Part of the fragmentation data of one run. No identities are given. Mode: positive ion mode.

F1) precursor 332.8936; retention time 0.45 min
136.940 [100]
234.917 [61]
332.895 [11]

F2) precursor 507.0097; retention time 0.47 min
151.123 [2]
172.976 [1]
187.100 [12]
189.097 [3]
212.843 [1]
267.069 [1]
285.076 [3]
287.073 [1]
395.044 [8]
397.041 [11]
505.411 [1]
507.011 [100]

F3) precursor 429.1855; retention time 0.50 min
234.993 [2]
306.998 [4]
324.996 [4]
325.034 [2]
331.048 [7]
331.069 [1]
331.083 [4]
368.009 [4]
369.001 [45]
369.109 [4]
412.199 [4]
429.188 [100]

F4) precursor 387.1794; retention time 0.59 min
55.022 [2]
59.065 [7]
69.039 [3]
105.071 [100]
111.048 [2]
119.049 [10]
119.059 [3]
121.063 [11]
193.019 [3]
195.036 [20]
267.122 [20]
281.099 [7]
327.008 [4]
346.023 [14]
369.042 [8]
369.177 [6]
369.261 [6]
387.185 [93]

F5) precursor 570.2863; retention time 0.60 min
116.969 [13]
134.979 [2]
195.037 [100]
376.261 [2]
570.289 [65]

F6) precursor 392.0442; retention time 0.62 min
172.980 [23]
282.947 [7]
288.056 [9]
332.045 [7]
350.980 [11]
374.945 [29]
376.261 [100]

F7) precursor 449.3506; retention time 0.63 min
74.098 [6]
156.080 [7]
186.211 [6]
195.036 [6]
291.194 [10]
292.201 [5]
337.032 [14]
376.261 [45]
386.998 [25]
389.089 [3]
393.081 [20]
413.304 [6]
431.312 [3]
432.185 [3]
432.232 [13]
432.262 [3]
436.314 [12]
449.348 [100]

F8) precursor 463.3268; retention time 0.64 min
88.077 [3]
133.063 [3]
148.054 [4]
191.109 [3]
195.038 [10]
287.209 [3]
302.186 [14]
376.260 [100]
445.325 [12]
463.326 [95]

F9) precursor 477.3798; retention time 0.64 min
102.092 [2]
102.129 [30]
149.066 [2]
376.262 [35]
378.267 [4]
441.341 [5]
460.290 [6]
477.378 [100]

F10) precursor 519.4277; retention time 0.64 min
143.120 [13]
144.103 [5]
144.176 [65]
195.032 [8]
376.259 [26]
459.258 [3]
501.176 [11]
519.426 [100]

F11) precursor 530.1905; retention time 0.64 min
144.087 [1]
162.092 [2]
244.223 [3]
295.113 [1]
324.095 [2]
326.119 [2]
341.114 [39]
342.105 [3]
409.131 [2]
409.144 [2]
424.189 [2]
438.177 [2]
466.177 [3]
470.171 [1]
470.232 [1]
471.159 [2]
512.186 [11]
530.192 [100]

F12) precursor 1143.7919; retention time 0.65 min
376.258 [47]
376.285 [2]
393.285 [100]
751.511 [25]
768.537 [82]
1143.785 [8]

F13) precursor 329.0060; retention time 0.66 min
80.978 [3]
98.987 [100]
100.991 [4]
174.993 [44]
176.989 [21]
251.002 [21]
252.997 [37]
293.237 [2]
329.007 [58]

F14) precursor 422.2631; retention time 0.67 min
195.035 [7]
209.139 [2]
275.186 [2]
294.195 [4]
303.191 [9]
359.255 [2]
376.261 [16]
377.264 [100]
422.258 [26]

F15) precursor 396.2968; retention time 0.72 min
98.985 [3]
149.023 [17]
195.034 [4]
202.215 [5]
209.957 [2]
211.140 [2]
305.194 [3]
319.921 [3]
378.069 [3]
378.266 [11]
379.213 [4]
379.268 [100]
396.298 [19]

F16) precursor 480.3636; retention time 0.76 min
116.967 [16]
195.038 [81]
226.217 [15]
244.229 [67]
244.256 [15]
286.144 [21]
361.270 [19]
398.245 [34]
399.333 [20]
407.095 [20]
407.109 [72]
409.311 [37]
427.324 [33]
438.902 [36]
445.333 [75]
463.168 [100]
463.186 [16]
463.352 [16]

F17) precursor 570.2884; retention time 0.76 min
116.969 [12]
134.979 [3]
195.036 [100]
376.261 [2]
528.854 [4]
570.288 [79]

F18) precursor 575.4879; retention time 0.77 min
195.038 [3]
200.237 [6]
324.003 [3]
376.257 [4]
376.269 [4]
381.276 [5]
446.079 [21]
502.139 [78]
557.341 [3]
557.384 [8]
558.201 [100]
558.252 [3]
575.491 [36]

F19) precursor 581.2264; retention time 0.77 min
116.969 [11]
134.981 [2]
195.036 [100]
253.098 [3]
295.109 [7]
463.214 [2]
537.250 [3]
581.227 [85]

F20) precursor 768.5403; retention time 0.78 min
299.132 [5]
342.992 [5]
376.263 [100]
382.264 [65]
393.279 [41]
393.298 [11]
410.175 [17]
768.546 [13]

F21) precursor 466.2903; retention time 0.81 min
195.036 [25]
254.250 [6]
272.257 [100]
299.124 [3]
337.025 [17]
349.260 [7]
393.087 [19]
393.102 [10]
425.122 [4]
448.344 [4]
449.147 [13]
449.157 [8]
449.221 [42]
466.297 [45]

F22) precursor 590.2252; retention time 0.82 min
174.945 [3]
181.025 [4]
210.921 [5]
264.863 [2]
313.120 [7]
331.145 [2]
358.862 [4]
369.184 [8]
395.069 [2]
396.075 [4]
528.854 [7]
528.880 [4]
529.859 [34]
530.855 [18]
534.166 [10]
544.190 [4]
548.858 [5]
590.228 [100]

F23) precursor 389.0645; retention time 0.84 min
116.969 [33]
134.978 [5]
152.990 [2]
195.036 [100]
371.055 [18]
389.064 [5]

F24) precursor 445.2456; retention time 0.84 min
59.064 [20]
59.077 [6]
208.949 [6]
318.918 [3]
324.920 [4]
360.949 [16]
428.893 [19]
445.248 [100]

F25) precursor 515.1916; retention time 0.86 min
409.176 [25]
454.871 [3]
471.655 [2]
473.148 [73]
515.199 [100]

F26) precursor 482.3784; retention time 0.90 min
116.969 [15]
195.035 [100]
272.261 [21]
277.219 [6]
279.231 [5]
288.252 [47]
291.231 [7]
305.252 [6]
387.326 [11]
401.342 [13]
405.342 [6]
411.327 [35]
419.357 [14]
426.120 [5]
429.336 [44]
447.348 [70]
464.324 [6]
465.358 [41]

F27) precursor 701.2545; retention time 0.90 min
116.969 [6]
195.036 [62]
272.255 [2]
273.263 [2]
387.182 [1]
451.164 [10]
641.268 [2]
645.192 [16]
701.257 [100]

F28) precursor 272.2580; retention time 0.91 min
56.054 [1]
57.073 [1]
70.067 [1]
100.077 [34]
104.071 [1]
254.248 [12]
272.259 [100]

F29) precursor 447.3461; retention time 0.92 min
98.988 [15]
165.033 [29]
195.037 [15]
208.954 [21]
261.147 [10]
297.128 [15]
319.921 [22]
319.933 [18]
320.923 [11]
353.194 [45]
365.145 [16]
387.323 [12]
401.343 [18]
405.950 [12]
429.327 [31]
429.894 [100]
430.901 [34]
447.344 [65]

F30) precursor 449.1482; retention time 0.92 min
98.986 [21]
208.953 [19]
209.957 [7]
210.949 [6]
211.954 [4]
318.924 [6]
319.926 [6]
320.916 [11]
321.923 [17]
337.023 [9]
393.085 [21]
430.886 [7]
431.891 [100]
449.146 [14]

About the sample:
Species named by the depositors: Homo sapiens/Rattus norvegicus
Run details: method: QTOF positive mode
Dataset: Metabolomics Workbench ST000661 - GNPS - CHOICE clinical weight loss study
